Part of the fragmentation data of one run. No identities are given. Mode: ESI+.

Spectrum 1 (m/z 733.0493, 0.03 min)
#mz | height
115.0376 | 8
131.0007 | 18
134.9994 | 4
149.0124 | 7
377.0211 | 17
590.8206 | 4
622.0306 | 34
644.0091 | 100
645.0101 | 12

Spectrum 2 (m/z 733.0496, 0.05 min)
#mz | height
115.0358 | 12
131.0020 | 22
149.0130 | 9
377.0199 | 3
386.0212 | 3
485.8449 | 3
622.0318 | 31
623.0303 | 4
644.0096 | 100
646.0015 | 3

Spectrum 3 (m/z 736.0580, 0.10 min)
#mz | height
115.0375 | 20
131.0021 | 19
149.0133 | 10
377.0146 | 9
622.0287 | 38
623.0240 | 5
644.0118 | 100
645.0156 | 18
646.0187 | 3

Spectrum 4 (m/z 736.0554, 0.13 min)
#mz | height
115.0348 | 17
131.0018 | 14
132.0031 | 2
149.0118 | 4
167.0223 | 3
377.0163 | 8
602.0290 | 3
603.0304 | 3
622.0286 | 36
623.0372 | 8
641.0055 | 3
644.0098 | 100
645.0110 | 16
646.0146 | 3

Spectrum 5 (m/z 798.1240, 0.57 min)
#mz | height
132.0809 | 2
160.0755 | 100
161.0793 | 11
177.1022 | 17
178.1070 | 2
622.0290 | 13
623.0270 | 2

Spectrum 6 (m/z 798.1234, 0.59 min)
#mz | height
160.0755 | 100
161.0796 | 12
177.1022 | 15
178.1050 | 3
622.0271 | 15
623.0307 | 2

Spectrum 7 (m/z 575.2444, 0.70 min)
#mz | height
103.0541 | 4
120.0806 | 84
121.0839 | 7
131.0491 | 2
149.0597 | 7
166.0862 | 100
167.0899 | 13
210.0491 | 2
313.0914 | 1
448.1140 | 1

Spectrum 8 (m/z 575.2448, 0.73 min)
#mz | height
103.0537 | 2
120.0810 | 86
121.0837 | 10
131.0480 | 2
149.0598 | 5
166.0859 | 100
167.0896 | 12
210.0540 | 2
432.1456 | 2

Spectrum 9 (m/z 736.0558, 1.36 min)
#mz | height
115.0363 | 22
131.0013 | 32
149.0101 | 9
377.0153 | 23
602.0251 | 5
622.0277 | 47
623.0331 | 6
644.0093 | 100
645.0079 | 15

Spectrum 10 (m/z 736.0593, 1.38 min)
#mz | height
115.0371 | 17
131.0020 | 23
149.0116 | 8
377.0199 | 12
602.0224 | 8
622.0295 | 37
623.0403 | 7
644.0121 | 100
645.0054 | 18
646.0211 | 5

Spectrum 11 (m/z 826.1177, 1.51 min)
#mz | height
132.0806 | 1
146.0598 | 3
159.0941 | 1
188.0708 | 31
189.0744 | 4
203.0527 | 7
205.0967 | 13
206.0996 | 1
249.0639 | 2
540.0106 | 2
622.0287 | 100
623.0306 | 15
624.0415 | 2
644.0063 | 2

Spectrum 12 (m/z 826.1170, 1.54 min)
#mz | height
146.0602 | 2
188.0708 | 37
189.0715 | 2
203.0543 | 5
205.0972 | 13
206.1008 | 1
540.0065 | 1
622.0289 | 100
623.0315 | 11
624.0391 | 2
644.0090 | 2

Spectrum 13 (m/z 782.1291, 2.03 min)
#mz | height
144.0807 | 100
145.0824 | 9
159.0634 | 3
161.1088 | 17
622.0284 | 19
623.0400 | 2
643.9995 | 2

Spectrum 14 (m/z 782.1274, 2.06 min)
#mz | height
143.0732 | 1
144.0806 | 100
145.0845 | 9
159.0620 | 2
161.1063 | 16
162.1108 | 1
622.0295 | 20
623.0358 | 2

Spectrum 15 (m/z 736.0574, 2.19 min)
#mz | height
112.9906 | 4
115.0359 | 8
131.0020 | 17
135.0038 | 4
377.0184 | 8
602.0452 | 3
622.0286 | 27
623.0312 | 4
644.0092 | 100
645.0220 | 10

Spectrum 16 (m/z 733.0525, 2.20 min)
#mz | height
115.0365 | 20
131.0013 | 24
135.0014 | 9
377.0158 | 5
602.0217 | 6
622.0316 | 45
644.0117 | 100
645.0134 | 10

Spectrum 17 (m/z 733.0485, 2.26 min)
#mz | height
112.9923 | 5
115.0358 | 11
131.0012 | 28
377.0157 | 16
622.0312 | 35
623.0302 | 8
644.0095 | 100
645.0176 | 12

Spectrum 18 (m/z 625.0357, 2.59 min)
#mz | height
331.9547 | 1
351.9604 | 1
393.9706 | 3
413.9763 | 2
415.9729 | 2
455.9877 | 2
475.9938 | 3
477.9887 | 4
540.0059 | 12
541.0090 | 1
558.0166 | 4
622.0284 | 100
623.0313 | 17

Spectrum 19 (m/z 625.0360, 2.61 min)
#mz | height
331.9539 | 1
393.9712 | 2
413.9759 | 1
415.9725 | 1
455.9883 | 2
475.9948 | 2
477.9887 | 4
540.0063 | 11
541.0064 | 1
558.0173 | 4
622.0287 | 100
623.0319 | 17

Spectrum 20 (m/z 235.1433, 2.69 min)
#mz | height
91.0546 | 16
119.0497 | 39
120.0514 | 5
147.0432 | 100
148.0453 | 12
178.9645 | 6

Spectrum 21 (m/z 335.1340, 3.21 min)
#mz | height
83.0141 | 6
84.0786 | 5
85.0299 | 8
110.0706 | 5
120.0818 | 18
121.0832 | 5
127.0394 | 100
128.0413 | 6
129.1030 | 7
130.9995 | 8
151.0103 | 15
159.0894 | 6
163.0403 | 11

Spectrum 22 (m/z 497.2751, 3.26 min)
#mz | height
86.0954 | 6
127.0404 | 13
127.0854 | 13
155.0813 | 37
173.0837 | 6
175.1181 | 13
181.1001 | 12
209.0917 | 21
213.0854 | 11
230.1136 | 100
231.1192 | 12
271.1779 | 6
294.1831 | 6
479.2529 | 7

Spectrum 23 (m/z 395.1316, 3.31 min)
#mz | height
70.0656 | 6
110.0729 | 7
113.0152 | 6
120.0817 | 15
127.0365 | 7
161.0621 | 7
185.0426 | 7
217.0445 | 9
218.0475 | 7
232.0717 | 96
233.0769 | 35
234.0801 | 7
364.1129 | 11
395.1317 | 100

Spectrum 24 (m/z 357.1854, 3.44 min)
#mz | height
117.0337 | 7
131.1280 | 9
135.0444 | 18
145.0289 | 13
157.1079 | 11
163.0388 | 100
164.0411 | 10
237.0922 | 5
263.0715 | 13
265.0859 | 26
266.0907 | 6
276.1609 | 9
291.0646 | 27
292.0708 | 5

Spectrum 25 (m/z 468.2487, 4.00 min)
#mz | height
72.0829 | 9
145.0301 | 23
146.0307 | 8
147.0440 | 48
177.0558 | 100
204.1023 | 36
234.1118 | 55
251.1416 | 12
275.1776 | 14
292.2024 | 25
303.0508 | 29
305.1879 | 14
322.2161 | 38
468.2512 | 14

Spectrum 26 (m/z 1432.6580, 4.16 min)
#mz | height
115.0353 | 2
430.3323 | 3
1030.5131 | 2
1048.5417 | 3
1372.6311 | 8
1373.6615 | 6
1374.6567 | 3
1432.6573 | 100

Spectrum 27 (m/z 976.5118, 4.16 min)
#mz | height
145.0499 | 3
545.3548 | 5
574.3657 | 4
575.3713 | 4
592.3893 | 8
593.3943 | 5
634.3893 | 6
653.3998 | 4
754.4459 | 6
916.4853 | 18
917.4946 | 12
918.4845 | 4
976.5120 | 100

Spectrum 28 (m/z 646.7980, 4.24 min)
#mz | height
457.2036 | 45
457.7087 | 15
526.7552 | 34
527.2529 | 34
527.7624 | 16
535.7612 | 100
536.2619 | 62
536.7599 | 11
565.7709 | 21
566.2767 | 12
616.7928 | 37
617.2894 | 40
644.0113 | 27
646.7969 | 43

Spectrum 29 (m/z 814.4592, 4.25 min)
#mz | height
358.1385 | 10
435.2755 | 8
471.2197 | 11
574.3746 | 19
592.3869 | 23
593.3995 | 10
622.0203 | 11
634.3992 | 15
635.3942 | 10
683.3725 | 14
754.4355 | 87
755.4395 | 56
756.4389 | 10
814.4567 | 100

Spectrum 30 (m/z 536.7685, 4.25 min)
#mz | height
145.0514 | 6
161.1330 | 13
162.1356 | 6
215.1402 | 4
255.2104 | 11
414.3344 | 8
457.2052 | 93
457.7072 | 44
458.2071 | 11
527.7646 | 100
528.2634 | 64
528.7672 | 24
529.2676 | 5
536.7678 | 10

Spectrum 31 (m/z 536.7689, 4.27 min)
#mz | height
110.0722 | 5
121.0999 | 6
145.1020 | 5
147.1163 | 5
159.1145 | 5
161.1318 | 28
255.2128 | 13
435.2709 | 6
457.2054 | 100
457.7059 | 67
458.2057 | 22
527.7606 | 94
528.2632 | 46
528.7653 | 13

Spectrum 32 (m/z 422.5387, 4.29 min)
#mz | height
120.0808 | 12
131.0010 | 100
149.0130 | 42
167.0274 | 17
170.0870 | 12
245.9372 | 14
294.9525 | 15

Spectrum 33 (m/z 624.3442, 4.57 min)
#mz | height
201.1230 | 2
331.9547 | 2
351.9600 | 1
393.9710 | 2
413.9763 | 2
415.9728 | 2
455.9881 | 3
475.9929 | 3
477.9883 | 4
540.0051 | 12
541.0099 | 1
558.0172 | 4
622.0284 | 100

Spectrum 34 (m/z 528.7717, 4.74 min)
#mz | height
87.0563 | 12
120.0802 | 12
199.0687 | 8
200.1387 | 8
216.0963 | 16
226.0826 | 7
227.0664 | 8
244.0927 | 8
253.1668 | 11
457.2072 | 8
463.1837 | 11
469.2541 | 7
519.7679 | 7
528.7700 | 100

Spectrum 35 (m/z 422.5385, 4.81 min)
#mz | height
112.9908 | 17
131.0013 | 100
149.0117 | 32
173.0647 | 11
280.9879 | 12
288.2023 | 11
312.9661 | 13
415.9683 | 11

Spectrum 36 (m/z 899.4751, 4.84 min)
#mz | height
230.1139 | 28
265.1196 | 30
296.1975 | 27
326.1719 | 19
331.1607 | 28
395.2623 | 22
491.2173 | 100
492.2260 | 20
496.3123 | 22
583.3201 | 48
626.3469 | 29
707.4042 | 51
725.4237 | 95
726.4243 | 27

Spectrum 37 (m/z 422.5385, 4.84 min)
#mz | height
112.9913 | 44
131.0016 | 100
132.0063 | 12
145.0282 | 39
147.0419 | 24
149.0129 | 38
177.0552 | 40
294.9536 | 13

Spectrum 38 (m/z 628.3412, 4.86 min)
#mz | height
72.0817 | 24
150.0579 | 56
171.1483 | 56
199.1067 | 36
199.1452 | 29
217.1337 | 23
227.1023 | 74
245.1290 | 26
249.1283 | 23
342.1806 | 26
455.2651 | 59
472.2923 | 22
583.3235 | 100
584.3315 | 27

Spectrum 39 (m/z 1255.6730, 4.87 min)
#mz | height
342.1809 | 11
455.2665 | 20
475.2211 | 12
583.3251 | 43
584.3289 | 16
603.2793 | 14
781.4609 | 76
782.4621 | 30
783.4674 | 11
1057.5405 | 84
1058.5404 | 51
1059.5431 | 18
1106.6208 | 15
1255.6742 | 100

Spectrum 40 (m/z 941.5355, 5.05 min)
#mz | height
136.0757 | 60
169.1332 | 18
181.0971 | 47
197.1293 | 20
211.1436 | 27
231.1705 | 24
275.1026 | 20
292.1302 | 100
421.1721 | 63
441.3084 | 26
617.2925 | 18
730.3780 | 16
730.9492 | 17
941.5365 | 69

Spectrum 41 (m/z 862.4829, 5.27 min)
#mz | height
183.1508 | 2
231.1766 | 2
437.1993 | 4
437.2505 | 2
441.2997 | 2
473.2773 | 6
550.2865 | 2
733.7092 | 2
741.9524 | 6
755.8948 | 2
803.4544 | 2
812.4493 | 3
812.9473 | 4
862.4799 | 100

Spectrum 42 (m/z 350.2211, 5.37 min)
#mz | height
93.0694 | 45
97.1016 | 54
105.0707 | 49
107.0840 | 47
109.1008 | 58
117.0694 | 39
149.1315 | 93
195.1404 | 39
229.0731 | 59
241.1096 | 52
251.0977 | 100
269.1059 | 95
333.1759 | 73

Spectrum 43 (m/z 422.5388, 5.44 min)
#mz | height
82.9807 | 11
112.9914 | 13
131.0019 | 100
132.0041 | 11
149.0143 | 56
258.9819 | 15

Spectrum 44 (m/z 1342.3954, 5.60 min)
#mz | height
227.1047 | 39
300.1913 | 22
326.1718 | 36
342.1827 | 18
455.2700 | 15
475.2224 | 100
476.2279 | 21
583.3233 | 48
584.3254 | 16
638.3528 | 16
1032.6083 | 27
1057.5408 | 40
1058.5391 | 22
1059.5437 | 20

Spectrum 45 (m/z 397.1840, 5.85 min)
#mz | height
248.9596 | 6
397.1823 | 100

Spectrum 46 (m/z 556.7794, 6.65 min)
#mz | height
184.0723 | 7
412.7263 | 8
454.7468 | 5
475.7420 | 5
489.7514 | 9
496.7589 | 7
497.2530 | 6
510.7878 | 6
511.2789 | 5
524.7816 | 100
525.2830 | 73
525.7841 | 30
526.2861 | 6
556.7756 | 11

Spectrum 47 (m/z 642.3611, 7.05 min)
#mz | height
122.0602 | 6
140.0702 | 8
152.0714 | 12
170.0791 | 8
188.0919 | 41
220.0367 | 8
294.0742 | 8
339.2899 | 100
340.2934 | 20
540.3114 | 9
558.3186 | 33
559.3201 | 9
588.3278 | 7
606.3445 | 7

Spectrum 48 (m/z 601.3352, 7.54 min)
#mz | height
85.1012 | 2
95.0869 | 3
98.9864 | 7
109.0308 | 2
114.0871 | 2
155.0102 | 14
184.0731 | 55
185.0751 | 7
261.0378 | 3
267.2675 | 3
335.0746 | 3
341.3054 | 100
342.3095 | 24
343.3087 | 4

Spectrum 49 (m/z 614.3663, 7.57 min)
#mz | height
122.0611 | 9
140.0697 | 10
158.0808 | 46
159.0843 | 6
176.0922 | 23
184.0717 | 10
220.0389 | 10
276.0627 | 5
294.0717 | 12
341.3062 | 100
342.3103 | 27
542.3275 | 14
560.3309 | 18
561.3322 | 6

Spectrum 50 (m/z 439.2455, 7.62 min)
#mz | height
184.0735 | 6
188.0711 | 3
293.1859 | 3
337.1772 | 100
338.1833 | 21
339.1842 | 6
339.2889 | 6
340.2969 | 3
355.1910 | 8
356.1898 | 3
437.1936 | 2
437.3736 | 4
439.2447 | 83

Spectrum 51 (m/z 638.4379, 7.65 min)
#mz | height
86.0974 | 1
125.0012 | 2
156.1395 | 1
184.0735 | 100
185.0772 | 8
341.3071 | 3
477.2359 | 1
526.2925 | 3
600.2056 | 1
635.4193 | 1
636.4280 | 1
638.4383 | 8

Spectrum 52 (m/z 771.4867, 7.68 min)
#mz | height
184.0724 | 4
196.0723 | 1
304.2613 | 1
335.2569 | 1
341.3061 | 1
511.3629 | 1
512.3668 | 1
771.4873 | 100

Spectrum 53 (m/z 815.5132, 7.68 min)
#mz | height
104.1074 | 1
137.0963 | 1
169.1033 | 1
184.0736 | 19
185.0784 | 2
229.1477 | 1
337.2740 | 7
355.1788 | 1
373.1818 | 2
487.2821 | 1
491.3739 | 4
511.3576 | 1
635.4094 | 2
815.5125 | 100

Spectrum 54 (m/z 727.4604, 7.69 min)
#mz | height
184.0735 | 3
487.2863 | 1
546.3530 | 1
727.4602 | 100

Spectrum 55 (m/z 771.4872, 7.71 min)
#mz | height
104.1084 | 2
125.0584 | 2
153.0569 | 2
171.0714 | 2
184.0726 | 15
304.2654 | 3
341.3073 | 3
511.3602 | 4
512.3663 | 2
513.3652 | 2
524.3626 | 3
546.3574 | 3
771.4863 | 100

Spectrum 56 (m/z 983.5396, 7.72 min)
#mz | height
983.5391 | 100

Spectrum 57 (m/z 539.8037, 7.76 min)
#mz | height
184.0748 | 8
356.6840 | 3
363.1860 | 4
378.1809 | 3
412.7233 | 7
413.7276 | 4
419.7364 | 6
474.2567 | 3
476.2725 | 3
525.8094 | 11
526.3013 | 4
531.2983 | 4
537.3286 | 5
539.8047 | 100

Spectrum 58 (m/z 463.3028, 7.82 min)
#mz | height
98.9752 | 4
114.0692 | 4
155.0153 | 5
184.0725 | 11
294.3171 | 51
295.3214 | 13
312.3279 | 20
337.2817 | 4
463.3026 | 100

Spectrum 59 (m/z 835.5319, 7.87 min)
#mz | height
81.0701 | 3
146.9829 | 2
184.0739 | 41
185.0767 | 4
239.2393 | 7
263.2360 | 7
313.2739 | 3
575.5031 | 100
576.5052 | 41
577.5145 | 6
597.4778 | 2
780.5474 | 2
832.5417 | 2
833.5799 | 2

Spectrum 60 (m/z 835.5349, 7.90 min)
#mz | height
95.0855 | 5
104.1080 | 3
109.1021 | 5
184.0732 | 34
239.2369 | 3
263.2366 | 6
313.2736 | 5
575.5043 | 100
576.4404 | 3
576.5061 | 37
577.5093 | 6
721.4874 | 3
780.5485 | 3
832.4885 | 3

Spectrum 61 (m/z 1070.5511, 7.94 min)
#mz | height
806.5659 | 2
1070.5513 | 100

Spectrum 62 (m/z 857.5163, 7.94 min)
#mz | height
109.0997 | 4
184.0733 | 35
185.0745 | 5
263.2368 | 6
283.0191 | 100
284.0234 | 6
504.3505 | 4
575.5022 | 13
576.5095 | 5
597.4860 | 34
598.4894 | 12
601.5180 | 51
602.5248 | 17
857.5110 | 28

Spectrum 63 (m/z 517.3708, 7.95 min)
#mz | height
104.1079 | 5
184.0746 | 18
475.2942 | 6
517.3699 | 100

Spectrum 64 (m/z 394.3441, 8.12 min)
#mz | height
86.0978 | 3
114.0651 | 6
184.0790 | 4
281.2823 | 3
291.2783 | 12
292.2853 | 4
334.3261 | 6
336.3038 | 7
352.3579 | 9
360.3090 | 5
362.3156 | 100
363.3213 | 18
394.3450 | 28

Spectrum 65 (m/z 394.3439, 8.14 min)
#mz | height
71.0490 | 5
95.0831 | 3
114.0671 | 3
184.0745 | 4
252.2682 | 4
291.2817 | 12
292.2870 | 2
337.2069 | 3
352.3563 | 13
360.3023 | 4
362.2528 | 2
362.3168 | 100
363.3209 | 25
394.3415 | 22

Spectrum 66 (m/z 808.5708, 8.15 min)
#mz | height
86.0965 | 3
146.9819 | 18
184.0732 | 100
185.0755 | 6
601.5185 | 6
623.5034 | 15
624.5043 | 7
650.4408 | 4
651.4434 | 2
747.4942 | 12
748.4920 | 4
790.5526 | 3
806.5652 | 20
808.5699 | 10

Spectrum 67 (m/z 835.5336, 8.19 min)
#mz | height
95.0864 | 2
137.1311 | 2
184.0734 | 100
185.0759 | 9
239.2362 | 5
575.5031 | 67
576.5076 | 30
577.5122 | 6
721.4747 | 2
780.5474 | 5
799.5702 | 2
814.5479 | 2
832.5750 | 3
833.5744 | 3

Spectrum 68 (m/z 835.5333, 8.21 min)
#mz | height
95.0865 | 2
184.0734 | 100
185.0772 | 5
239.2361 | 3
263.2363 | 2
313.2768 | 2
575.5024 | 56
576.5069 | 23
577.5109 | 3
676.4451 | 3
780.5467 | 3
798.5622 | 2
816.5728 | 5
832.5638 | 3

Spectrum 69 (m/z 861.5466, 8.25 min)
#mz | height
146.9818 | 12
184.0733 | 68
265.2514 | 10
283.0189 | 45
575.5070 | 7
601.5208 | 100
602.5207 | 54
603.5280 | 11
623.5051 | 9
747.4996 | 8
806.5625 | 19
807.5717 | 9
858.5193 | 15
859.5190 | 7

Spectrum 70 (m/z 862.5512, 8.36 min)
#mz | height
146.9829 | 9
184.0737 | 39
185.0776 | 5
265.2517 | 7
283.0191 | 14
285.0250 | 5
601.5170 | 100
602.5232 | 34
603.5249 | 13
605.5508 | 10
623.4974 | 8
747.4908 | 9
806.5696 | 30
807.5671 | 9

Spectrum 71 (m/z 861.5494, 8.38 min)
#mz | height
184.0738 | 61
283.0202 | 40
576.5126 | 9
597.4875 | 6
598.4886 | 6
601.5183 | 100
602.5220 | 51
603.5300 | 7
605.5517 | 7
623.5002 | 13
747.4899 | 8
806.5664 | 26
858.5093 | 10
859.5204 | 8

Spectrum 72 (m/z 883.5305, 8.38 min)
#mz | height
184.0731 | 36
265.0086 | 4
283.0192 | 100
284.0235 | 9
286.9901 | 20
577.5244 | 27
578.5247 | 11
601.5170 | 10
602.5102 | 8
603.5345 | 4
623.5123 | 6
880.5029 | 11
881.5244 | 4
883.5261 | 30

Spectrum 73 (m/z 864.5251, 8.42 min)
#mz | height
146.9807 | 8
184.0743 | 53
339.2886 | 7
601.5192 | 100
602.5214 | 50
603.5325 | 8
605.5497 | 18
606.5594 | 6
623.5029 | 13
747.4917 | 16
748.5005 | 7
806.5643 | 37
807.5665 | 13
864.5354 | 7

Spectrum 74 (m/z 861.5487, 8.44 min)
#mz | height
146.9819 | 11
184.0731 | 65
283.0183 | 43
284.0202 | 10
576.5023 | 7
598.4942 | 7
601.5217 | 100
602.5247 | 47
603.5220 | 10
605.5511 | 8
623.4979 | 7
806.5644 | 20
807.5689 | 8
858.5234 | 13

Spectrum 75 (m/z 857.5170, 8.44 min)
#mz | height
121.0996 | 8
184.0734 | 64
185.0746 | 6
283.0188 | 100
284.0215 | 12
575.5046 | 13
576.5054 | 8
597.4923 | 12
598.4882 | 8
601.5193 | 66
602.5233 | 18
671.4895 | 5
854.5539 | 5
857.5219 | 26

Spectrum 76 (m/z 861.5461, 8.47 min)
#mz | height
184.0732 | 67
265.2532 | 7
283.0190 | 53
284.0237 | 8
576.5038 | 7
601.5188 | 100
602.5219 | 51
603.5218 | 15
605.5543 | 7
623.5056 | 9
747.4983 | 13
806.5646 | 28
807.5674 | 7
858.5166 | 8

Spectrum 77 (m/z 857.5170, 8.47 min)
#mz | height
184.0730 | 70
263.2316 | 5
283.0190 | 100
284.0225 | 12
502.3279 | 6
575.5024 | 17
576.5002 | 5
597.4844 | 15
598.4922 | 7
601.5178 | 59
602.5233 | 18
795.4791 | 4
854.5505 | 7
857.5129 | 25

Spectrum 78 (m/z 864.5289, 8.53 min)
#mz | height
146.9820 | 16
184.0737 | 63
265.2500 | 8
339.2917 | 9
601.5188 | 100
602.5219 | 69
603.5258 | 13
605.5538 | 17
606.5460 | 10
623.5066 | 10
747.4948 | 19
806.5684 | 42
807.5712 | 20
808.5800 | 9

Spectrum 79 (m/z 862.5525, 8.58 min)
#mz | height
146.9815 | 12
184.0731 | 59
265.2529 | 8
283.0218 | 16
601.5187 | 100
602.5198 | 51
603.5242 | 8
605.5547 | 18
623.5021 | 16
624.5058 | 11
747.4993 | 14
806.5643 | 39
807.5704 | 14
859.5063 | 13

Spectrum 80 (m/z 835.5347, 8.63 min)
#mz | height
184.0733 | 100
185.0766 | 6
495.4039 | 2
535.4319 | 2
575.5040 | 23
576.5067 | 10
577.5163 | 2
617.5133 | 2
635.5274 | 2
718.5029 | 3
719.5090 | 2
780.5467 | 2
800.5802 | 3
818.5903 | 3

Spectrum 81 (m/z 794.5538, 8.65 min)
#mz | height
146.9824 | 12
184.0737 | 100
185.0771 | 11
195.0024 | 12
196.0722 | 28
437.1915 | 8
495.4052 | 42
496.4070 | 22
535.4414 | 8
536.4387 | 8
617.5108 | 22
618.5200 | 9
635.5250 | 14
636.5305 | 11

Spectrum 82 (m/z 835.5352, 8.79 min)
#mz | height
95.0869 | 3
184.0739 | 100
185.0746 | 6
239.2360 | 4
263.2370 | 2
573.4863 | 10
574.4907 | 4
575.5026 | 51
576.5072 | 28
577.5126 | 6
721.4924 | 2
777.4677 | 2
780.5505 | 3
832.5637 | 4

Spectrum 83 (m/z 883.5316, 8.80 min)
#mz | height
184.0726 | 34
188.0913 | 5
283.0193 | 100
284.0201 | 6
286.9930 | 4
577.5211 | 26
578.5226 | 13
579.5241 | 5
601.5193 | 11
602.5289 | 8
623.5015 | 6
760.4905 | 6
881.5069 | 7
883.5251 | 20

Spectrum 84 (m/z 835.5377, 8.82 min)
#mz | height
95.0873 | 3
184.0735 | 100
185.0761 | 8
263.2386 | 3
313.2745 | 3
341.3070 | 4
573.4884 | 13
574.4877 | 5
575.5037 | 55
576.5057 | 24
577.5109 | 5
653.4720 | 3
780.5503 | 6
832.5730 | 4

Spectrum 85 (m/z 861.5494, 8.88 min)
#mz | height
184.0734 | 69
283.0204 | 44
599.5018 | 26
600.5071 | 14
601.5217 | 100
602.5222 | 32
603.5193 | 12
605.5521 | 11
675.5178 | 13
799.5115 | 14
806.5649 | 21
807.5711 | 11
858.5840 | 16
859.5837 | 13

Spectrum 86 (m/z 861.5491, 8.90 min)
#mz | height
184.0735 | 100
283.0202 | 32
599.5068 | 33
600.5078 | 13
601.5198 | 75
602.5226 | 37
603.5267 | 9
605.5497 | 11
623.5128 | 8
747.4990 | 9
806.5659 | 35
807.5684 | 9
858.5828 | 12
859.5834 | 9

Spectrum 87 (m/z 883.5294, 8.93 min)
#mz | height
184.0736 | 50
283.0189 | 100
284.0233 | 6
286.9920 | 8
576.4986 | 8
577.5197 | 32
578.5242 | 12
599.5051 | 6
601.5123 | 13
602.5110 | 6
621.4855 | 6
760.4859 | 11
881.5117 | 17
883.5215 | 19

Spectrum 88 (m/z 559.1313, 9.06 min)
#mz | height
73.0473 | 5
207.0302 | 7
223.0649 | 8
225.0642 | 11
268.9967 | 4
281.0526 | 5
283.0509 | 5
299.0620 | 5
301.0608 | 8
356.0667 | 5
357.0739 | 5
559.1312 | 100

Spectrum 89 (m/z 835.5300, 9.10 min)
#mz | height
95.0877 | 5
146.9820 | 5
184.0733 | 100
185.0777 | 5
239.2373 | 12
313.2785 | 5
573.4890 | 94
574.4902 | 35
575.5033 | 65
576.5084 | 27
577.5147 | 9
655.4971 | 6
777.4733 | 6
779.4837 | 7

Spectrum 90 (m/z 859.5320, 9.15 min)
#mz | height
146.9811 | 17
184.0729 | 93
262.0514 | 12
283.0191 | 71
337.2734 | 10
599.5031 | 100
600.5071 | 41
601.5178 | 52
602.5258 | 19
621.4896 | 13
745.4775 | 14
804.5494 | 41
805.5552 | 12
857.5162 | 13

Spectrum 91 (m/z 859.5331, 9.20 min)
#mz | height
146.9814 | 6
184.0730 | 63
262.0497 | 7
263.2367 | 10
283.0190 | 46
599.5014 | 100
600.5071 | 37
601.5181 | 26
602.5222 | 13
621.4867 | 8
745.4759 | 11
804.5518 | 22
805.5529 | 8
857.5114 | 8

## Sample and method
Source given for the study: food metagenome
MS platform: maXis
Preparation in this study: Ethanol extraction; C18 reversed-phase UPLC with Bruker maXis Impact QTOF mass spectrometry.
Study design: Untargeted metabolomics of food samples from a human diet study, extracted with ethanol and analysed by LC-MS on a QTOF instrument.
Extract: ethanol
Material: food
Method: C18 RP-UPLC, Bruker maXis Impact QTOF
Project: ONR - Human Diet - QTOF
